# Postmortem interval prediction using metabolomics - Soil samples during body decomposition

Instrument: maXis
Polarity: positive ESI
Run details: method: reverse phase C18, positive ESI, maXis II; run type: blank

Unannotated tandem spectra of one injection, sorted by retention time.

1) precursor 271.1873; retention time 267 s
# ++ [10-50%]
99.115 / 105.038 / 161.000 / 171.084 / 184.148 / 253.186
# +++ [>50%]
271.184

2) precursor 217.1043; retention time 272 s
# ++ [10-50%]
105.000 / 111.080 / 131.975 / 152.152 / 183.094 / 198.010 / 201.145 / 204.055 / 215.018
# +++ [>50%]
105.034

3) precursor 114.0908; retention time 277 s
# ++ [10-50%]
113.940 / 113.968 / 114.067
# +++ [>50%]
114.091

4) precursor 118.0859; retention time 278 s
# + [<10%]
107.480
# +++ [>50%]
118.085

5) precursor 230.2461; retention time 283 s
# ++ [10-50%]
105.030
# +++ [>50%]
230.247

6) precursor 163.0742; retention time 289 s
# + [<10%]
105.011
# ++ [10-50%]
105.033
# +++ [>50%]
163.078

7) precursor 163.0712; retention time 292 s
# ++ [10-50%]
105.034
# +++ [>50%]
163.075

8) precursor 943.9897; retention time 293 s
# ++ [10-50%]
272.029 / 311.004 / 466.048 / 469.023 / 604.865 / 644.890 / 901.990 / 940.939 / 942.089
# +++ [>50%]
943.995

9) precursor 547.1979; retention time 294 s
# + [<10%]
212.202 / 337.973 / 338.052 / 339.086 / 403.018 / 404.039
# ++ [10-50%]
233.080 / 337.044 / 338.104
# +++ [>50%]
337.101

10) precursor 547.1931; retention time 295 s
# + [<10%]
115.936 / 203.217 / 233.042 / 310.911 / 348.968 / 365.083 / 502.142
# ++ [10-50%]
233.076 / 338.109
# +++ [>50%]
337.103

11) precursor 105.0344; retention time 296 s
# ++ [10-50%]
105.068
# +++ [>50%]
105.035

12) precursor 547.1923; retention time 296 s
# + [<10%]
233.053 / 234.049 / 270.021 / 336.944 / 337.008 / 339.125 / 445.006
# ++ [10-50%]
233.079 / 338.102
# +++ [>50%]
337.104
